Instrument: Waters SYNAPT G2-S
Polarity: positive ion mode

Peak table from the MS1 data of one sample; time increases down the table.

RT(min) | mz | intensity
5.46 | 181.926 | 1.8e2
5.46 | 187.086 | 1.5e2
5.46 | 130.000 | 1.0e2
5.46 | 88.944 | 8.5e1
5.46 | 125.101 | 7.9e1
5.46 | 89.051 | 7.3e1
5.46 | 191.936 | 3.0e2
5.46 | 140.960 | 2.7e2
5.46 | 181.102 | 1.7e2
5.46 | 126.979 | 1.5e2
5.46 | 240.149 | 1.4e2
5.47 | 209.923 | 2.9e2
5.47 | 413.277 | 1.8e2
5.47 | 192.140 | 1.7e2
5.47 | 144.986 | 1.4e2
5.47 | 199.089 | 1.4e2
5.47 | 89.933 | 1.4e2
5.47 | 277.103 | 2.7e2
5.51 | 194.112 | 4.1e2
5.51 | 225.106 | 2.2e2
5.51 | 243.079 | 8.7e1
5.51 | 144.975 | 7.4e1
5.52 | 192.935 | 2.1e2
5.52 | 214.137 | 1.7e2
5.52 | 135.073 | 1.6e2
5.52 | 136.105 | 1.6e2
5.52 | 184.880 | 1.4e2
5.52 | 149.017 | 2.2e2
5.52 | 97.953 | 1.6e2
5.52 | 138.983 | 1.4e2
5.53 | 309.934 | 1.6e2
5.53 | 199.143 | 1.4e2
5.53 | 105.026 | 1.2e2
5.54 | 200.140 | 3.7e2
5.54 | 192.943 | 2.4e2
5.54 | 103.948 | 1.7e2
5.54 | 122.053 | 1.7e2
5.54 | 131.925 | 1.6e2
5.54 | 236.938 | 1.3e2
5.54 | 152.974 | 1.1e2
5.54 | 135.984 | 1.0e2
5.54 | 139.956 | 9.9e1
5.54 | 136.068 | 7.1e1
5.55 | 174.144 | 1.2e2
5.55 | 213.118 | 1.2e2
5.55 | 138.962 | 1.1e2
5.55 | 209.923 | 3.3e2
5.55 | 268.910 | 3.2e2
5.55 | 114.959 | 1.9e2
5.55 | 321.151 | 1.6e2
5.55 | 172.971 | 1.6e2
5.55 | 163.030 | 1.1e2
5.57 | 181.928 | 2.2e2
5.57 | 187.121 | 2.0e2
5.58 | 114.964 | 2.1e2
5.58 | 140.061 | 1.7e2
5.58 | 218.924 | 1.2e2
5.58 | 222.954 | 1.1e2
5.58 | 145.028 | 1.1e2
5.58 | 211.088 | 8.8e1
5.58 | 219.894 | 5.5e1
5.58 | 136.924 | 1.5e2
5.58 | 140.996 | 1.4e2
5.58 | 140.086 | 8.5e1
5.59 | 214.913 | 4.2e2
5.59 | 199.176 | 2.2e2
5.59 | 142.959 | 2.2e2
5.59 | 131.923 | 1.6e2
5.60 | 114.958 | 1.7e2
5.60 | 98.978 | 1.2e2
5.60 | 131.943 | 1.9e2
5.60 | 135.985 | 1.4e2
5.60 | 197.121 | 1.2e2
5.60 | 105.025 | 1.2e2
5.60 | 178.117 | 1.1e2
5.61 | 157.996 | 9.8e1
5.62 | 118.058 | 1.7e2
5.63 | 102.005 | 3.2e2
5.63 | 190.931 | 2.5e2
5.63 | 167.911 | 2.0e2
5.63 | 158.955 | 1.6e2
5.63 | 177.122 | 1.2e2
5.63 | 174.141 | 9.1e1
5.63 | 149.088 | 8.4e1
5.64 | 219.050 | 4.1e2
5.64 | 301.075 | 3.8e2
5.64 | 97.953 | 1.4e2
5.64 | 136.915 | 1.3e2
5.65 | 168.950 | 8.9e1
5.66 | 384.268 | 8.1e1
5.66 | 116.969 | 2.7e2
5.66 | 138.957 | 2.1e2
5.66 | 111.960 | 1.6e2
5.66 | 209.975 | 9.1e1
5.67 | 92.959 | 1.5e2
5.67 | 281.098 | 1.0e2
5.67 | 190.927 | 3.0e2
5.67 | 88.974 | 1.1e2
5.68 | 144.074 | 4.2e2
5.72 | 114.963 | 1.7e2
5.72 | 172.970 | 1.4e2
5.72 | 161.090 | 1.3e2
5.72 | 174.122 | 1.3e2
5.72 | 167.910 | 1.3e2
5.72 | 125.979 | 3.4e2
5.72 | 192.944 | 2.3e2
5.72 | 218.925 | 2.2e2
5.72 | 166.952 | 2.0e2
5.72 | 247.888 | 1.4e2
5.72 | 145.077 | 1.1e2
5.72 | 383.262 | 8.5e1
5.73 | 141.928 | 1.8e2
5.73 | 138.964 | 1.4e2
5.73 | 112.964 | 9.6e1
5.74 | 317.049 | 2.0e2
5.74 | 142.954 | 1.8e2
5.74 | 179.059 | 1.6e2
5.74 | 152.974 | 1.5e2
5.74 | 140.959 | 1.4e2
5.74 | 312.322 | 9.6e1
5.75 | 155.111 | 1.3e2
5.75 | 111.084 | 1.3e2
5.75 | 130.058 | 1.2e2
5.75 | 134.935 | 8.8e1
5.75 | 215.083 | 2.5e2
5.75 | 429.245 | 1.7e2
5.76 | 173.074 | 2.8e2
5.76 | 184.987 | 2.5e2
5.76 | 239.146 | 1.3e2
5.76 | 156.954 | 1.3e2
5.77 | 136.924 | 1.6e2
5.77 | 103.948 | 1.3e2
5.78 | 225.105 | 2.3e2
5.78 | 174.144 | 2.0e2
5.78 | 99.962 | 1.6e2
5.78 | 90.969 | 1.3e2
5.78 | 170.112 | 1.2e2
5.78 | 133.058 | 8.8e1
5.79 | 172.126 | 2.9e2
5.79 | 94.957 | 2.7e2
5.79 | 275.046 | 1.6e2
5.80 | 192.154 | 3.4e2
5.80 | 177.943 | 1.4e2
5.80 | 135.985 | 1.4e2
5.80 | 281.098 | 1.3e2
5.80 | 112.948 | 3.4e2
5.80 | 201.882 | 2.1e2
5.80 | 375.854 | 1.1e2
5.81 | 138.956 | 1.6e2
5.81 | 225.102 | 1.0e2
5.82 | 214.910 | 2.2e2
5.82 | 161.089 | 1.3e2
5.82 | 247.887 | 8.5e1
5.83 | 114.959 | 1.2e2
5.83 | 307.858 | 1.2e2
5.83 | 88.006 | 9.5e1
5.83 | 223.904 | 8.7e1
5.83 | 259.111 | 6.0e1
5.83 | 114.083 | 3.8e2
5.83 | 192.935 | 3.8e2
5.83 | 140.062 | 1.9e2
5.84 | 321.130 | 3.2e2
5.84 | 245.095 | 2.5e2
5.84 | 136.105 | 1.7e2
5.85 | 214.137 | 3.3e2
5.85 | 130.959 | 3.0e2
5.85 | 312.323 | 1.8e2
5.85 | 181.104 | 1.7e2
5.85 | 218.924 | 1.6e2
5.85 | 156.955 | 1.5e2
5.86 | 284.236 | 2.4e2
5.86 | 195.996 | 1.3e2
5.86 | 166.952 | 1.1e2
5.86 | 317.046 | 9.3e1
5.86 | 158.090 | 4.1e2
5.86 | 219.048 | 3.0e2
5.86 | 177.121 | 2.1e2
5.86 | 184.879 | 1.5e2
5.86 | 209.975 | 8.6e1
5.87 | 143.953 | 1.1e2
5.87 | 109.962 | 1.0e2
5.87 | 139.957 | 8.6e1
5.88 | 201.884 | 2.1e2
5.88 | 89.932 | 1.8e2
5.88 | 211.090 | 1.3e2
5.88 | 365.182 | 7.8e1
5.88 | 232.120 | 6.6e1
5.89 | 192.153 | 3.8e2
5.89 | 413.270 | 2.6e2
5.89 | 145.029 | 2.2e2
5.90 | 171.144 | 3.2e2
5.90 | 118.079 | 2.1e2
5.90 | 110.001 | 1.2e2
5.90 | 86.011 | 1.0e2
5.93 | 429.247 | 1.8e2
5.93 | 131.944 | 1.4e2
5.93 | 143.989 | 1.3e2
5.93 | 97.953 | 1.2e2
5.93 | 174.121 | 1.0e2
5.93 | 195.114 | 9.6e1
5.94 | 229.102 | 2.1e2
5.94 | 140.961 | 1.9e2
5.94 | 138.964 | 1.6e2
5.94 | 126.983 | 7.8e1
5.95 | 280.870 | 1.1e2
5.95 | 183.108 | 3.3e2
5.95 | 174.142 | 2.4e2
5.95 | 134.935 | 2.0e2
5.95 | 293.109 | 1.5e2
5.95 | 220.930 | 9.1e1
5.96 | 137.957 | 2.2e2
5.96 | 124.948 | 1.4e2
5.96 | 105.026 | 9.9e1
5.97 | 213.106 | 1.8e2
5.97 | 208.938 | 1.7e2
5.97 | 99.961 | 1.4e2
5.99 | 173.072 | 4.0e2
5.99 | 181.927 | 2.0e2
5.99 | 172.970 | 1.6e2
5.99 | 258.884 | 8.9e1
5.99 | 157.997 | 1.8e2
5.99 | 161.090 | 1.7e2
5.99 | 305.154 | 1.5e2
5.99 | 112.960 | 1.1e2
6.00 | 204.112 | 1.3e2
6.00 | 429.240 | 1.1e2
6.01 | 317.050 | 1.4e2
6.02 | 170.090 | 1.5e2
6.02 | 170.113 | 8.8e1
6.02 | 229.138 | 2.7e2
6.02 | 209.923 | 2.3e2
6.02 | 166.952 | 2.2e2
6.02 | 284.294 | 2.2e2
6.02 | 177.944 | 1.2e2
6.02 | 223.903 | 9.9e1
6.02 | 275.145 | 9.2e1
6.02 | 144.975 | 8.3e1
6.03 | 214.915 | 2.6e2
6.03 | 172.972 | 1.6e2
6.03 | 135.074 | 1.6e2
6.03 | 130.001 | 1.3e2
6.03 | 182.129 | 1.2e2
6.04 | 170.971 | 2.9e2
6.04 | 131.944 | 1.7e2
6.04 | 97.984 | 1.4e2
6.04 | 383.261 | 1.1e2
6.05 | 173.074 | 2.6e2
6.05 | 177.121 | 1.5e2
6.05 | 236.933 | 1.2e2
6.06 | 151.916 | 2.2e2
6.06 | 95.965 | 1.8e2
6.06 | 138.984 | 1.7e2
6.06 | 90.969 | 1.2e2
6.06 | 141.928 | 8.4e1
6.07 | 154.975 | 2.1e2
6.07 | 99.962 | 1.2e2
6.07 | 124.954 | 9.1e1
6.08 | 301.076 | 2.9e2
6.08 | 281.100 | 1.4e2
6.08 | 182.955 | 2.5e2
6.08 | 125.979 | 2.5e2
6.08 | 192.943 | 2.5e2
6.08 | 161.090 | 2.1e2
6.08 | 429.246 | 2.0e2
6.08 | 181.104 | 1.7e2
6.08 | 312.325 | 1.7e2
6.08 | 190.932 | 1.6e2
6.08 | 101.944 | 1.6e2
6.08 | 284.233 | 1.2e2
6.08 | 100.925 | 7.9e1
6.10 | 197.123 | 2.1e2
6.10 | 109.961 | 1.8e2
6.10 | 218.922 | 1.6e2
6.10 | 192.934 | 1.1e2
6.10 | 225.104 | 1.1e2
6.10 | 144.977 | 1.0e2
6.11 | 199.174 | 2.7e2
6.14 | 213.103 | 4.3e2
6.14 | 126.964 | 3.6e2
6.14 | 114.959 | 1.6e2
6.14 | 171.096 | 1.0e2
6.14 | 307.861 | 1.0e2
6.14 | 131.997 | 9.3e1
6.15 | 293.108 | 1.5e2
6.15 | 130.057 | 7.9e1
6.16 | 181.927 | 3.4e2
6.16 | 230.886 | 2.4e2
6.16 | 140.960 | 1.2e2
6.16 | 187.119 | 1.0e2
6.17 | 268.908 | 2.8e2
6.17 | 136.924 | 2.2e2
6.17 | 131.944 | 9.4e1
6.18 | 103.948 | 1.5e2
6.18 | 344.227 | 1.4e2
6.18 | 98.979 | 9.7e1
6.18 | 156.955 | 8.7e1
6.19 | 372.261 | 3.2e2
6.19 | 219.049 | 3.2e2
6.19 | 166.953 | 1.7e2
6.19 | 199.146 | 8.4e1
6.19 | 328.205 | 3.6e2
6.19 | 136.915 | 1.5e2
6.19 | 133.058 | 1.3e2
6.20 | 365.159 | 3.7e2
6.20 | 133.079 | 1.8e2
6.20 | 177.942 | 1.5e2
6.20 | 141.979 | 1.3e2
6.21 | 173.072 | 3.3e2
6.21 | 126.980 | 1.2e2
6.22 | 429.244 | 1.6e2
6.22 | 135.985 | 1.6e2
6.22 | 170.090 | 1.3e2
6.22 | 201.105 | 2.5e2
6.22 | 192.936 | 1.8e2
6.22 | 145.029 | 1.4e2
6.23 | 209.925 | 3.6e2
6.23 | 130.152 | 2.3e2
6.23 | 350.185 | 1.8e2
6.24 | 320.205 | 1.1e2
6.24 | 90.969 | 9.0e1
6.24 | 392.818 | 6.9e1
6.25 | 172.970 | 2.6e2
6.25 | 261.128 | 1.9e2
6.25 | 257.096 | 1.7e2
6.25 | 115.955 | 1.3e2
6.25 | 184.987 | 1.3e2
6.25 | 281.100 | 9.5e1
6.26 | 414.275 | 1.2e2
6.27 | 117.927 | 2.0e2
6.27 | 284.294 | 1.8e2
6.27 | 181.101 | 1.6e2
6.28 | 161.006 | 2.4e2
6.28 | 172.129 | 2.1e2
6.28 | 134.935 | 1.9e2
6.28 | 223.090 | 1.2e2
6.28 | 282.903 | 1.1e2
6.28 | 423.223 | 9.3e1
6.29 | 170.971 | 2.5e2
6.29 | 141.976 | 2.5e2
6.29 | 137.957 | 2.2e2
6.29 | 130.001 | 1.2e2
6.30 | 218.925 | 1.2e2
6.30 | 225.105 | 1.2e2
6.30 | 191.933 | 2.5e2
6.30 | 116.969 | 2.4e2
6.30 | 222.954 | 1.3e2
6.30 | 168.946 | 7.7e1
6.31 | 199.174 | 2.9e2
6.31 | 275.143 | 1.4e2
6.31 | 317.048 | 1.3e2
6.35 | 114.963 | 3.3e2
6.35 | 149.017 | 2.3e2
6.35 | 229.100 | 2.1e2
6.35 | 124.949 | 2.0e2
6.35 | 140.061 | 1.7e2
6.35 | 181.104 | 1.6e2
6.35 | 157.996 | 1.4e2
6.35 | 140.989 | 1.4e2
6.35 | 144.975 | 1.2e2
6.36 | 111.961 | 1.8e2
6.36 | 174.143 | 1.3e2
6.36 | 150.121 | 1.2e2
6.36 | 223.904 | 9.7e1
6.36 | 192.141 | 9.7e1
6.36 | 197.126 | 8.8e1
6.36 | 140.955 | 1.7e2
6.36 | 177.940 | 1.0e2
6.37 | 200.140 | 3.9e2
6.37 | 201.882 | 2.1e2
6.37 | 284.238 | 1.8e2
6.37 | 138.957 | 1.6e2
6.37 | 110.001 | 1.2e2
6.37 | 216.125 | 1.2e2
6.37 | 142.953 | 9.4e1
6.38 | 208.937 | 2.0e2
6.38 | 156.036 | 3.2e2
6.38 | 301.072 | 2.5e2
6.38 | 259.111 | 2.4e2
6.38 | 177.121 | 2.1e2
6.38 | 163.033 | 1.9e2
6.38 | 284.234 | 1.8e2
6.39 | 245.132 | 2.1e2
6.40 | 312.323 | 2.1e2
6.40 | 95.966 | 1.3e2
6.40 | 170.090 | 1.1e2
6.40 | 288.921 | 9.3e1
6.41 | 130.959 | 2.7e2
6.41 | 167.910 | 1.2e2
6.41 | 209.927 | 9.6e1
6.41 | 123.072 | 7.8e1
6.41 | 191.936 | 3.5e2
6.41 | 281.098 | 2.9e2
6.41 | 130.001 | 1.5e2
6.41 | 429.245 | 1.3e2
6.41 | 156.096 | 1.0e2
6.42 | 216.122 | 3.8e2
6.42 | 214.136 | 1.8e2
6.42 | 114.954 | 8.3e1
6.43 | 118.078 | 1.7e2
6.43 | 275.078 | 1.5e2
